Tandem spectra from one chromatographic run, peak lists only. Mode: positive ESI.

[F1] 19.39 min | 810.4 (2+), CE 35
1222.6;7.7|1221.5;12.2|1165.5;14.2|1164.5;30.7|1066.5;6.4|1065.5;11.2|994.5;6.5|801.7;6.3|794.1;4.1|793.2;14.6|788.1;29.2|737.0;71.8|736.4;100.0|727.7;7.8|722.6;24.3|680.6;41.7|679.9;52.7|666.1;24.8

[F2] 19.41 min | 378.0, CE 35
310.0;100.0

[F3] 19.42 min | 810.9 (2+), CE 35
1222.6;7.3|1221.6;11.4|1165.6;13.7|1164.5;26.7|1066.5;6.8|1065.4;11.1|994.4;5.2|801.8;5.0|793.2;14.6|788.1;29.1|737.0;72.4|736.4;100.0|727.7;9.3|723.1;12.0|722.4;14.7|681.0;7.5|680.1;83.0|666.1;24.0

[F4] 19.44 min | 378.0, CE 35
310.0;100.0

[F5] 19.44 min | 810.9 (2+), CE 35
1222.6;4.7|1221.5;7.8|1165.6;8.7|1164.6;17.9|1066.5;4.1|1065.5;7.2|994.5;4.2|793.6;7.3|788.5;8.8|787.9;12.1|737.5;8.0|736.6;100.0|727.9;6.1|722.6;15.0|680.5;27.1|679.8;31.3|666.1;13.4

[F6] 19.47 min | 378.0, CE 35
310.0;100.0

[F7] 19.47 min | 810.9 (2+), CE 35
1222.6;6.7|1221.6;12.4|1165.5;15.1|1164.5;25.4|1066.5;5.9|1065.5;13.0|994.4;7.2|801.7;5.0|793.6;9.6|788.1;30.5|737.0;70.0|736.4;100.0|727.7;6.8|723.0;12.0|722.4;13.8|680.5;35.4|679.9;52.9|666.1;23.2

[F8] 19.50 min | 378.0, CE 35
310.0;100.0

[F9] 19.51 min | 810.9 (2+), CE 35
1222.6;4.0|1221.6;6.6|1165.6;9.5|1164.5;17.5|1065.5;7.1|801.8;4.2|793.2;7.6|788.6;9.2|787.9;10.4|737.5;7.1|736.6;100.0|727.7;5.0|723.1;6.9|722.4;7.1|680.5;21.4|679.8;31.5|666.5;5.7|665.9;8.0

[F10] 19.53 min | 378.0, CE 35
310.0;100.0

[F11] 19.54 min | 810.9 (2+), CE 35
1222.6;7.0|1221.6;10.6|1165.6;14.1|1164.5;27.1|1066.5;4.7|1065.5;11.5|994.5;6.3|794.0;5.5|793.2;10.7|788.6;14.3|787.9;15.3|737.0;69.9|736.3;100.0|727.7;8.1|722.6;22.8|681.1;4.9|680.1;84.3|666.1;21.7

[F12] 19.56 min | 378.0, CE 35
310.0;100.0

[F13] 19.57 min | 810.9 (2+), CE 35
1222.6;4.7|1221.5;7.3|1165.6;9.0|1164.6;16.6|1065.5;8.3|801.7;4.2|793.1;8.8|788.1;16.7|737.5;6.9|736.6;100.0|728.0;5.6|722.6;13.8|680.1;54.7|666.1;14.1

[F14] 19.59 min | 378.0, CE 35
310.0;100.0

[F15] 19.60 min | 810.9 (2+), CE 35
1222.6;4.5|1221.6;7.8|1165.5;9.1|1164.5;17.0|1065.5;6.9|793.2;8.3|788.1;17.4|736.7;100.0|722.6;12.0|681.0;6.1|680.1;51.1|666.1;16.2

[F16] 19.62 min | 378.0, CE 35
310.0;100.0

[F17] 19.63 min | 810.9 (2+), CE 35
1222.6;4.4|1221.6;7.7|1165.6;9.1|1164.5;17.0|1065.5;7.5|801.6;4.5|793.2;9.4|788.5;9.4|787.9;12.2|737.5;10.1|736.6;100.0|727.7;4.5|722.6;12.5|681.0;4.4|680.1;50.9|666.1;13.0

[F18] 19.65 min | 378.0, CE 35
310.0;100.0

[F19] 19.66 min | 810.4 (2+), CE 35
1221.6;7.1|1165.5;9.0|1164.5;17.3|1065.5;6.6|994.5;4.4|793.5;8.3|788.1;20.5|737.5;7.2|736.6;100.0|727.7;4.6|722.7;13.3|680.5;21.6|679.9;33.4|666.5;6.6|665.9;8.5

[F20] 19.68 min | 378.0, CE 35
310.0;100.0

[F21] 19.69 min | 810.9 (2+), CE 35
1222.6;8.1|1221.6;11.6|1165.5;13.0|1164.6;28.3|1066.5;5.2|1065.5;12.2|994.4;6.5|793.5;9.4|788.2;29.7|737.0;72.4|736.4;100.0|728.5;5.3|727.7;6.4|723.1;10.8|722.5;13.5|681.1;6.5|680.1;96.7|666.1;24.8

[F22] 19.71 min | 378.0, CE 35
310.0;100.0

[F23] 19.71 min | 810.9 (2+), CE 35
1221.6;7.5|1165.5;8.7|1164.6;16.4|1065.5;7.3|994.5;4.6|793.2;8.8|788.1;19.2|737.5;8.4|736.6;100.0|728.1;4.6|722.7;15.3|681.0;4.4|680.1;50.1|666.1;15.2

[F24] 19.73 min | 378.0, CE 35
309.9;100.0

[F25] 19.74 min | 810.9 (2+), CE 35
1221.5;7.6|1165.5;9.8|1164.5;16.5|1065.5;8.3|994.4;4.3|793.2;7.6|788.1;19.1|737.4;6.6|736.6;100.0|722.7;14.4|680.1;51.7|666.1;14.2

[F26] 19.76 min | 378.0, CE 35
310.0;100.0

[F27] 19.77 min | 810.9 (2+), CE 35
1221.5;7.1|1165.5;9.6|1164.5;18.1|1066.5;4.3|1065.4;7.9|994.5;4.2|801.8;4.5|793.3;7.4|788.1;19.7|737.4;9.1|736.6;100.0|727.7;4.4|722.6;12.7|680.5;21.7|679.9;32.9|666.6;6.1|665.8;7.9

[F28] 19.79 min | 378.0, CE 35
309.9;100.0

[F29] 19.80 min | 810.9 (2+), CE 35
1222.6;8.0|1221.5;13.3|1165.6;15.8|1164.5;31.4|1066.5;7.5|1065.5;15.1|994.4;6.9|801.7;5.3|794.0;4.8|793.2;12.2|788.1;32.2|737.0;97.8|736.3;100.0|727.7;10.0|722.6;23.7|680.5;42.0|679.9;60.5|666.0;29.1

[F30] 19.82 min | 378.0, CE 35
310.0;100.0

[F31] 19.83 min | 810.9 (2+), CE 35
1222.6;4.9|1221.6;7.6|1165.6;10.1|1164.5;15.9|1066.5;4.1|1065.5;7.0|793.8;8.9|788.7;11.2|787.9;9.7|737.4;8.4|736.6;100.0|727.7;5.0|722.6;14.9|680.5;27.8|679.8;29.7|666.6;8.0|665.8;7.0

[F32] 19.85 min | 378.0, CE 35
310.0;100.0

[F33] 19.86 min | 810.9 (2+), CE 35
1222.6;4.3|1221.6;6.7|1165.6;9.1|1164.5;17.2|1066.5;4.2|1065.5;7.7|793.2;7.4|788.6;8.4|787.8;9.6|737.5;6.5|736.6;100.0|727.7;4.2|722.7;13.5|680.5;23.0|679.9;35.7|666.1;13.0

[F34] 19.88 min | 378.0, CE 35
310.0;100.0

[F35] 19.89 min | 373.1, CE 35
355.0;100.0|337.1;52.4|319.0;42.1|307.0;9.9|301.1;4.8|277.1;16.9|259.1;13.3|253.0;33.3|235.1;45.1|217.1;17.5

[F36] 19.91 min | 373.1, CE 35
355.1;100.0|337.1;53.8|319.1;41.0|307.1;11.2|277.1;16.4|259.1;12.3|253.1;34.0|235.2;43.3|217.1;18.3

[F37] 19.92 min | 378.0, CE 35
310.0;100.0

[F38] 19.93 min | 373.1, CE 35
355.0;100.0|337.1;50.5|319.1;41.7|307.0;9.6|301.1;5.6|277.2;17.0|259.2;12.5|253.1;32.4|235.2;46.0|217.1;18.5

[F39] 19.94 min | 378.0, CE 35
309.9;100.0

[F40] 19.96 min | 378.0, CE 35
310.0;100.0

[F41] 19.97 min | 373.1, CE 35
355.1;100.0|337.1;52.4|319.1;43.6|307.1;10.0|301.1;5.0|289.1;5.1|277.0;16.2|259.1;12.6|253.0;36.1|235.1;44.4|217.2;16.9

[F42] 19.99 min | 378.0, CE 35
310.0;100.0

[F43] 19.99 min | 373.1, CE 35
355.0;100.0|337.1;54.1|319.1;41.8|307.0;9.2|301.1;5.3|277.0;15.9|259.2;14.4|253.0;35.4|235.1;50.4|217.0;18.9

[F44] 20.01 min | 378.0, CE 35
310.0;100.0

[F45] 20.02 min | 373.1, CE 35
355.1;100.0|337.0;55.4|319.1;43.0|307.1;10.1|301.1;4.5|289.2;4.7|277.2;16.6|259.2;14.0|253.0;34.5|235.1;49.0|217.1;18.4

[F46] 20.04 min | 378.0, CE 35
309.9;100.0

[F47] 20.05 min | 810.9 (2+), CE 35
1222.6;6.2|1221.6;12.1|1165.6;15.7|1164.5;27.5|1066.5;5.6|1065.5;10.9|994.5;6.1|801.6;6.1|793.2;14.5|788.5;14.1|787.9;18.1|737.0;69.3|736.4;100.0|727.8;7.1|722.6;24.2|680.5;37.0|679.9;54.2|666.1;23.4

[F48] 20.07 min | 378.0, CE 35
310.0;100.0

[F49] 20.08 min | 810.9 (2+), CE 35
1222.6;4.3|1221.6;8.4|1165.5;8.6|1164.5;18.1|1065.5;7.2|801.7;4.1|793.9;4.3|793.2;8.4|788.0;16.8|737.4;12.6|736.6;100.0|727.7;5.4|722.7;14.9|680.9;6.0|680.1;54.6|666.6;8.3|665.8;9.9

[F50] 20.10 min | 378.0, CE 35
310.0;100.0

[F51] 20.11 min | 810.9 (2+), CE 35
1222.6;7.8|1221.5;10.3|1165.6;14.7|1164.5;30.6|1066.5;6.5|1065.5;12.4|994.4;6.6|801.6;5.8|793.6;11.5|792.8;4.6|788.1;29.2|737.0;68.5|736.4;100.0|727.7;9.3|722.6;21.5|680.1;84.1|666.1;22.6|308.2;4.3

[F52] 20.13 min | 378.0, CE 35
310.0;100.0

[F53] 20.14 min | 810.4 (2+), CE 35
1221.6;8.7|1165.6;9.6|1164.5;18.4|1065.5;9.4|994.4;4.3|801.7;4.0|793.6;6.6|788.5;9.9|787.9;10.5|737.5;9.1|736.6;100.0|727.7;4.5|723.0;6.4|722.4;9.0|680.5;24.7|679.9;34.2|666.0;16.3

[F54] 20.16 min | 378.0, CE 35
310.0;100.0

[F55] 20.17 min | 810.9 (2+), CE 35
1222.6;7.7|1221.6;12.6|1165.6;14.5|1164.5;30.7|1066.5;6.5|1065.5;12.2|994.5;5.9|802.1;4.9|794.0;5.4|793.3;13.6|788.1;32.3|737.0;79.2|736.4;100.0|728.1;6.0|722.6;23.6|681.0;9.2|680.1;91.5|666.1;24.0

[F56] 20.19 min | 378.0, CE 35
309.9;100.0

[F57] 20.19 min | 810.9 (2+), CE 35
1222.6;8.4|1221.6;12.1|1165.5;15.1|1164.5;28.0|1065.5;12.3|994.5;5.5|793.4;8.0|792.8;5.6|789.1;4.5|788.1;31.2|737.0;72.3|736.4;100.0|728.0;7.1|722.6;23.0|681.1;8.5|680.1;85.6|666.0;22.7|308.2;4.3

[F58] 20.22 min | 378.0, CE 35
310.0;100.0

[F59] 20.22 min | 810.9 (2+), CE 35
1222.6;4.7|1221.6;7.5|1165.6;9.6|1164.5;17.8|1065.5;8.6|793.6;8.1|788.1;21.8|737.5;8.6|736.6;100.0|727.7;4.8|722.6;12.8|680.5;24.1|679.9;33.5|666.6;7.5|665.9;10.9

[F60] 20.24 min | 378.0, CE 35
310.0;100.0

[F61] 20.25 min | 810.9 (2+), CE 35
1222.6;5.7|1221.6;12.3|1165.6;13.8|1164.6;25.5|1066.5;7.0|1065.5;10.6|994.4;6.8|801.6;5.6|793.3;10.6|788.1;27.4|737.0;67.8|736.4;100.0|727.8;7.5|723.2;14.1|722.4;13.1|680.5;42.8|679.8;44.9|666.1;20.0

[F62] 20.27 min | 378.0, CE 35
310.0;100.0

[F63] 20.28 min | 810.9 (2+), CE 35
1222.5;4.9|1221.5;7.4|1165.5;10.4|1164.5;15.8|1066.5;4.4|1065.5;7.7|793.3;7.1|788.1;20.3|737.5;8.3|736.6;100.0|727.7;4.6|722.7;13.3|680.1;49.7|666.5;5.0|665.8;9.6

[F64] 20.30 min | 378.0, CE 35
310.0;100.0

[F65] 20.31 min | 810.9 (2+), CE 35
1222.6;4.8|1221.6;7.7|1165.6;9.9|1164.5;17.0|1066.5;4.4|1065.5;8.0|801.7;4.5|793.2;7.7|788.1;19.0|737.4;7.8|736.5;100.0|727.7;6.2|722.6;13.6|681.0;4.7|680.0;53.5|666.0;13.4

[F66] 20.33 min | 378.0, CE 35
310.0;100.0

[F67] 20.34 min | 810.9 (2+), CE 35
1222.6;4.3|1221.6;6.4|1165.5;9.8|1164.5;18.1|1066.5;4.1|1065.5;7.3|994.4;4.6|793.6;6.5|788.1;18.5|737.5;7.3|736.6;100.0|727.7;4.8|722.6;12.9|681.0;4.6|680.1;49.6|666.5;6.0|665.9;9.8

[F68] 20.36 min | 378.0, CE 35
310.0;100.0

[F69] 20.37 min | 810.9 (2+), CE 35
1222.6;7.9|1221.6;12.8|1165.5;13.9|1164.5;26.6|1066.4;6.2|1065.4;12.3|994.4;6.9|801.6;5.2|794.0;6.5|793.2;10.2|788.1;27.6|737.0;73.1|736.4;100.0|727.7;8.6|722.6;23.1|680.5;42.6|679.8;44.4|666.1;22.7

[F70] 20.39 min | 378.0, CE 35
310.0;100.0

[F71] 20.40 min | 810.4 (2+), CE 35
1222.6;7.1|1221.6;11.3|1165.6;16.4|1164.5;27.4|1066.5;7.3|1065.5;12.7|994.4;7.0|793.2;12.5|788.6;17.0|787.8;14.5|737.0;64.6|736.4;100.0|727.7;8.3|723.0;9.4|722.4;12.4|680.4;45.7|679.8;48.7|666.1;22.9

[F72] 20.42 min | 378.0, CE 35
310.0;100.0

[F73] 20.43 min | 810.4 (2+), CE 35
1222.6;4.3|1221.5;8.8|1165.6;9.2|1164.5;17.8|1065.5;8.0|994.5;4.5|801.7;4.2|793.2;9.2|788.1;17.8|737.5;7.7|736.6;100.0|727.7;5.0|723.0;6.8|722.4;8.1|681.0;5.2|680.1;54.0|666.5;8.4|665.8;8.2

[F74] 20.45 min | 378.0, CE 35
309.9;100.0

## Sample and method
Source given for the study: Eucalyptus camaldulensis
Acquired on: LTQ-FT (Thermo Fisher Scientific)
This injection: organism: Eucalyptus camaldulensis; isolate: KDRI2022_SE32_EC0001; tissue: leaf
Title: Eucalyptus camaldulensis leaf metabolite analysis
